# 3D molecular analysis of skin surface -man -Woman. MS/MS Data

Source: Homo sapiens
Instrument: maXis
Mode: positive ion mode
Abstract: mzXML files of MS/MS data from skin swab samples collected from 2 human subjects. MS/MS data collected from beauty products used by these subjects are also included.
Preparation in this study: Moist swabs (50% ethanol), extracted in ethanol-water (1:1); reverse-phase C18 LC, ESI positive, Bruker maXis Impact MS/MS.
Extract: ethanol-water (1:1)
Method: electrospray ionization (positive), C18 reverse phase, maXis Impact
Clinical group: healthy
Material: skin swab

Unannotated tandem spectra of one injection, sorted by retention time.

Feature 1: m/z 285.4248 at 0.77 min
112.028  94
127.076  78
141.075  27
141.169  92
163.150  61
166.992  70
183.096  100
189.123  78
189.202  56
195.872  55
197.113  77
199.169  41
221.056  67
225.027  58
225.103  59
243.232  50
247.244  75
248.127  44
257.239  77
266.941  30
271.112  58
277.817  67
283.223  50
283.266  47

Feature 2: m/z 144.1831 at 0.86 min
101.892  20
112.100  40
113.094  44
114.921  40
123.966  49
125.095  100
126.100  43
127.035  34
128.992  12
138.131  53
141.979  46

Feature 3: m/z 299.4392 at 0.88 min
107.084  29
118.921  49
157.134  37
223.141  19
237.173  22
257.247  85
267.156  21
272.283  100
282.226  39
284.174  20
285.198  27

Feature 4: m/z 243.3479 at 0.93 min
104.036  19
105.039  38
156.076  46
181.091  53
183.101  100
186.084  37
204.968  28
209.148  33
214.989  42
215.200  49
221.148  53
222.016  33
222.072  37
225.107  33
229.140  34
241.134  28

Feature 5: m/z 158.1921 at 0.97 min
82.067  36
130.950  87
132.079  94
139.073  94
141.052  100
141.961  68
155.969  70

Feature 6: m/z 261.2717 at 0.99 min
87.905  22
112.989  25
130.045  30
132.101  100
132.916  32
158.966  20
169.054  36
185.109  34
189.178  27
190.895  29
198.113  28
215.136  29
223.047  26
223.098  14
230.134  3
239.152  30
243.014  21
244.115  33
244.957  19
245.137  38
261.274  17

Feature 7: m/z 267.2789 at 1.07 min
112.122  81
130.994  81
131.110  22
135.017  71
143.996  68
147.063  100
151.074  68
161.979  17
172.837  80
176.929  44
177.003  53
177.122  22
195.167  61
203.136  75
205.093  76
213.192  19
221.033  70
233.151  64
235.014  49
249.149  53
251.065  73
265.139  61

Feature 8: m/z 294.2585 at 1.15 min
114.039  15
135.116  13
159.072  16
159.117  19
160.134  100
161.136  18
162.002  4
162.139  6
184.012  14
189.979  17
209.121  19
217.050  16
217.197  15
218.048  5
233.896  16
235.048  18
244.168  18
247.108  14
275.196  10
276.915  5

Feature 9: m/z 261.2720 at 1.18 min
112.027  37
129.905  30
132.100  100
133.101  34
134.107  29
143.106  27
160.090  32
169.155  41
170.054  28
170.974  28
182.122  26
198.113  31
198.178  25
202.136  28
209.149  26
215.062  36
218.990  28
223.048  28
230.153  25
231.159  31
243.037  28
243.229  25
244.117  97
244.227  30
244.961  26
245.070  36
245.129  37
259.077  30

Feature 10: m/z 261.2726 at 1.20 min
116.998  45
125.097  28
132.103  25
148.064  39
155.841  36
159.190  29
163.912  26
198.111  25
199.028  29
199.115  24
201.037  25
204.889  23
206.129  32
213.082  22
217.039  20
219.897  21
223.048  24
223.128  29
225.112  31
239.255  42
244.117  100
244.958  16
244.995  23
245.120  21
246.055  24
246.311  10
259.003  35
259.160  11

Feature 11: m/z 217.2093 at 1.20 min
128.057  88
128.898  90
128.986  45
129.833  33
129.973  76
137.057  49
166.054  100
171.104  98
174.983  29
211.201  73

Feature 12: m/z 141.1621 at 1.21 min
95.087  27
100.991  59
107.085  100
109.035  62
120.975  42
125.096  40
129.946  61
131.001  70
139.056  42

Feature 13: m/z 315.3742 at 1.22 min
105.038  64
118.068  79
149.020  87
158.070  95
168.088  29
172.936  66
188.015  89
205.919  11
221.035  77
250.993  84
272.059  87
275.021  100
286.274  18
313.045  80
313.178  62

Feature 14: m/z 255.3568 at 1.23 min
93.072  33
100.985  38
121.100  52
138.147  5
181.923  35
183.009  49
185.015  39
191.075  40
195.062  46
195.098  100
196.086  38
204.067  45
209.003  42
210.993  49
222.887  15
237.142  42
237.218  34
238.225  38
239.162  25

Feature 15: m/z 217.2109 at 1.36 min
113.964  100
115.044  88
125.020  82
125.987  96
127.985  71
159.087  78
160.965  76
215.058  49

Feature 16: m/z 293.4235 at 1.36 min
99.045  24
102.088  10
103.029  21
113.072  23
120.081  20
123.041  20
124.045  20
134.119  19
139.033  24
141.064  16
151.038  35
160.131  100
161.137  28
165.056  26
179.175  31
183.096  19
209.038  22
209.164  16
219.022  16
238.145  18
247.102  13
251.984  11
252.164  25
271.892  9
273.216  23
275.008  21
291.079  24
291.202  22

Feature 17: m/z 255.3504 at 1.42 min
115.089  52
120.086  71
139.110  53
144.068  55
168.954  73
179.074  78
179.176  53
181.924  30
185.151  59
192.995  71
195.104  53
195.944  32
196.957  74
213.091  49
215.202  38
219.216  100
237.210  53
237.897  66
238.220  33
239.148  78
244.871  22
247.225  70
253.137  62

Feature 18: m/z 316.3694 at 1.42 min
107.081  73
115.078  62
123.114  82
139.077  65
140.043  71
149.057  64
169.081  64
169.138  100
200.086  78
213.987  67
221.154  38
259.141  47
281.247  89
298.166  73
299.115  73
299.253  49
300.249  76
302.158  56

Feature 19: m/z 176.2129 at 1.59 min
102.012  5
113.060  37
114.942  37
115.036  47
128.983  36
139.007  30
141.087  25
157.089  52
158.973  25
159.116  100
160.101  36
174.080  36

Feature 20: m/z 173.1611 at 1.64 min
100.100  33
110.009  100
114.093  73
115.036  61
115.087  78
116.067  84
139.082  98

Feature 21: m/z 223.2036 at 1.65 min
95.033  69
95.080  52
109.098  76
125.968  43
129.066  52
130.986  28
136.981  55
141.958  100
165.048  75
169.097  65
181.080  37
181.946  33
183.099  40
186.983  23
200.988  35
205.036  73
211.063  41

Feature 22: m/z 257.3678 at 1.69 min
143.141  52
154.042  88
164.895  100
181.086  72
182.188  60
195.105  72
208.956  57
211.199  52
213.066  87
214.990  50
219.205  77
220.218  57
221.031  57
221.928  63
236.935  38
237.214  83
238.027  67
239.146  78
240.783  28
242.094  50
242.220  100
254.928  50
255.081  72

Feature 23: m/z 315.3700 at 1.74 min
102.092  47
150.067  100
176.089  58
194.236  82
223.100  63
239.134  60
244.935  53
257.122  66
257.939  48
263.026  50
276.123  77
279.084  63
313.069  52

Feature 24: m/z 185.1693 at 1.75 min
97.971  59
101.055  42
109.063  100
109.084  9
109.101  35
123.075  45
125.054  99
128.096  41
128.985  46
131.002  32
141.956  34
145.839  30
145.928  51
159.154  44
159.988  59
160.974  54
161.975  45
163.114  37
164.119  38
165.061  30
165.095  55
170.058  55
183.103  57

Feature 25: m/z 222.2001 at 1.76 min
113.931  100
123.037  61
128.937  70
150.052  76
151.112  69
163.091  65
171.937  69
185.135  54
204.063  65
206.927  74
220.097  80

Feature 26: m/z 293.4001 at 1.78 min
76.014  46
111.046  46
114.086  43
114.942  40
119.085  45
120.080  59
123.043  86
139.037  92
142.128  44
145.056  53
147.045  48
148.999  48
160.133  100
165.054  67
166.085  92
167.102  41
232.063  41
249.072  43
249.971  45
250.084  41
257.144  60
261.129  54
263.084  47
273.083  57
274.212  56
278.097  51
279.326  67
291.090  48

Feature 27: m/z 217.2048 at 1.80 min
95.049  77
123.081  51
144.079  100
158.968  61
165.089  49
165.883  18
173.936  38
183.075  15
183.105  65
185.108  47
191.930  58
202.112  55
204.791  32
215.115  47
215.197  61

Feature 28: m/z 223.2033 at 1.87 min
131.001  51
139.037  76
141.960  83
147.982  46
149.008  63
150.054  69
164.984  97
166.085  73
170.057  66
171.110  36
174.957  42
175.147  22
177.011  66
179.021  56
182.961  100
188.917  86
189.048  51
193.077  86
204.996  61
205.024  63
206.057  63
207.146  58
217.004  42
221.071  42
221.145  80

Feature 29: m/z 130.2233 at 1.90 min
110.972  50
111.983  100
128.089  71

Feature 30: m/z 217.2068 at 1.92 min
117.065  15
129.081  10
130.060  51
142.061  45
142.120  51
144.079  100
145.080  75
163.108  44
165.099  42
172.108  37
174.802  42
174.992  25
177.000  41
182.972  35
183.102  63
183.187  14
184.107  46
193.005  43
198.770  14
199.942  32

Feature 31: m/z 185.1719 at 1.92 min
90.976  37
93.045  52
99.053  43
111.048  41
113.963  43
121.104  42
123.081  29
123.987  45
127.074  43
135.936  30
141.954  76
143.138  33
155.033  44
157.051  37
157.993  48
165.089  39
167.063  32
169.091  48
183.097  100

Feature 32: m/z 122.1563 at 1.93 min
95.085  94
107.071  86
111.016  100

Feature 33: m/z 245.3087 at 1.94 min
120.081  42
130.078  45
135.003  72
142.066  44
158.065  47
167.900  46
176.984  44
179.119  65
183.095  36
185.079  46
187.094  40
209.150  58
242.907  5
243.108  45
243.180  100

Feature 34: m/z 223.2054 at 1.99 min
103.039  61
109.063  74
119.083  84
133.008  82
135.084  74
136.113  89
137.054  64
137.920  49
140.960  61
141.958  90
165.974  46
175.057  62
179.063  79
179.119  72
181.975  82
182.961  80
182.982  66
185.985  74
189.127  57
190.828  52
193.094  74
197.952  59
201.156  72
205.084  72
206.122  67
207.146  100
210.135  87
221.080  90

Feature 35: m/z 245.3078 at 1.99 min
121.069  68
140.130  62
143.078  77
149.059  73
151.109  73
157.026  92
159.072  62
184.174  80
184.950  58
197.057  70
201.142  68
209.069  85
209.156  80
221.159  92
225.011  57
225.277  100
226.976  45
228.090  53
228.207  48
243.239  75

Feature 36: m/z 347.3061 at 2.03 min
99.974  24
102.054  14
123.048  19
124.056  18
125.060  41
131.115  14
139.040  21
145.864  16
146.004  19
154.063  17
155.050  17
170.052  28
185.079  100
186.084  21
193.047  17
199.177  12
205.965  17
214.995  14
225.053  14
226.156  17
228.174  14
257.079  21
262.103  15
266.824  19
268.064  21
309.150  17
331.041  19
345.123  19

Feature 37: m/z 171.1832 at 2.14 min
95.087  55
111.007  40
125.069  16
126.028  33
138.072  56
141.053  54
144.099  32
150.013  48
151.105  45
154.103  59
154.934  48
169.050  100
169.083  49

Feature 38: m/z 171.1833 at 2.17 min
125.958  28
137.911  29
140.950  24
141.051  35
150.018  37
151.109  15
151.952  10
152.141  18
169.047  100

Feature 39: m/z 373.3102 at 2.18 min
108.874  66
120.084  71
124.953  54
135.047  61
136.076  68
137.069  75
157.089  77
196.059  66
197.126  71
203.134  66
214.109  61
217.089  59
221.030  98
229.080  68
243.286  75
253.189  66
269.153  61
277.049  61
284.111  91
297.102  71
307.083  79
313.067  61
320.060  86
328.094  64
354.198  63
357.663  100
371.189  57
371.220  66

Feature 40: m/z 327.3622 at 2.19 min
133.088  80
160.098  65
160.973  67
185.159  67
186.084  83
191.029  85
196.098  50
205.119  52
249.078  94
251.051  44
255.777  28
259.058  100
263.074  22
265.069  78
267.078  83
270.877  91
282.213  72
285.270  80
289.060  65
307.087  56
309.186  78
325.164  81

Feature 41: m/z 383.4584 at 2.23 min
102.092  45
116.075  45
131.118  51
177.104  60
179.037  54
193.023  60
199.144  55
203.129  37
227.097  47
231.103  45
234.172  100
252.076  46
271.041  49
286.026  52
292.021  39
321.100  65
326.201  49
330.123  44
341.091  57
343.130  54
346.096  64
351.213  47
366.135  41
366.165  65
368.152  45
377.237  65
381.146  66
381.224  52

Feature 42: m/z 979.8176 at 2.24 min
235.043  9
264.998  8
268.932  6
325.031  8
378.935  8
398.188  6
443.180  5
455.110  9
475.063  7
490.206  6
501.154  100
502.159  21
503.154  6
538.687  6
557.098  6
559.270  8
561.997  6
600.076  9
615.094  6
645.091  10
681.857  7
691.205  8
706.793  6
716.118  8
754.653  10
804.657  7
812.187  7
813.083  10

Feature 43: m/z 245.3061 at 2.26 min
79.972  34
126.052  62
135.075  56
136.092  59
157.082  72
161.135  100
165.051  70
165.089  72
170.079  97
171.152  80
172.987  34
183.064  37
184.078  75
187.091  62
190.109  70
194.086  70
199.183  70
200.999  66
207.067  64
211.121  61
227.169  59
231.941  31
235.171  78
236.063  69
243.122  58

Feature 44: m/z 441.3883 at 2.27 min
101.965  68
105.036  77
120.077  80
123.041  52
129.109  63
135.839  8
169.977  70
176.084  72
177.049  55
185.082  100
198.092  45
216.767  97
225.095  78
231.130  43
237.128  43
248.086  75
266.159  52
281.105  57
284.051  62
311.170  42
322.996  45
349.027  52
363.145  27
371.052  48
390.122  52
396.963  50
409.296  58
439.185  60

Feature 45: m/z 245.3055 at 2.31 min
78.025  23
99.897  24
106.046  23
128.112  20
132.101  50
135.075  25
143.119  27
153.091  36
165.095  27
181.056  25
183.094  20
191.101  24
193.122  56
197.127  100
198.132  21
199.177  32
202.976  24
205.068  27
205.199  26
209.091  31
211.130  54
220.064  26
228.154  20
228.942  27
230.106  22
241.107  22
243.134  40
243.169  24

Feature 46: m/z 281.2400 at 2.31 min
97.036  58
113.062  100
125.094  60
134.046  55
143.045  66
154.061  61
161.097  63
161.914  94
164.985  73
177.112  61
185.019  55
193.039  61
197.125  55
202.041  72
210.125  69
211.937  63
219.100  67
222.011  64
223.091  55
223.133  72
225.063  69
228.088  85
241.051  72
259.069  91
263.092  95
265.134  69
265.163  58
279.111  75

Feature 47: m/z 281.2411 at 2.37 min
108.120  55
115.056  62
133.089  92
147.115  79
149.062  76
161.057  47
176.047  64
177.107  45
177.842  70
178.131  59
189.044  53
193.023  71
196.073  50
196.093  55
214.043  68
221.042  89
221.140  67
234.080  55
235.094  80
243.119  61
251.184  91
255.186  67
259.059  56
259.082  55
261.123  67
263.091  62
265.148  100
279.098  68

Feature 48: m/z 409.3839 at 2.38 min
136.100  98
160.132  100
203.084  76
211.145  84
233.077  66
236.110  74
248.078  62
264.132  76
310.168  98
315.069  64
318.160  80
325.183  62
337.070  60
365.136  54
367.260  92
368.225  68
369.231  74
374.707  98
375.139  94
379.096  90
390.190  86
390.710  90
392.135  70
401.700  82
402.239  82
407.122  66
407.187  80
407.665  94

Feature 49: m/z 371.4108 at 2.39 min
77.897  80
123.042  72
123.077  66
133.085  100
136.088  59
148.027  63
161.060  72
176.087  58
203.147  59
207.151  66
213.058  68
219.033  69
221.141  62
227.176  69
270.188  55
281.126  49
290.169  70
299.145  66
324.165  65
334.190  79
338.159  58
352.226  58
358.852  85
368.792  52
369.009  51
369.113  46
369.361  61
369.675  76

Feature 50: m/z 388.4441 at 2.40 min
115.049  9
133.089  8
165.000  8
175.103  13
189.121  8
207.070  11
214.152  9
217.152  8
228.043  10
240.153  8
242.162  7
258.141  7
261.044  8
277.070  7
283.182  8
292.845  7
312.094  10
327.198  8
329.098  7
342.074  8
344.087  9
347.187  10
354.196  8
368.994  7
371.226  100
372.229  27
373.233  12
386.833  10

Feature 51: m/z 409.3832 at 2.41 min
120.080  67
183.073  63
186.965  70
195.124  49
215.081  57
221.057  54
221.081  74
233.171  50
242.245  51
253.092  44
255.103  61
268.078  57
278.114  53
292.944  63
308.205  63
320.659  83
322.079  76
331.072  49
339.195  64
361.109  50
368.230  64
371.973  100
375.150  61
393.124  59
402.186  60
407.210  61
407.250  69
407.777  69
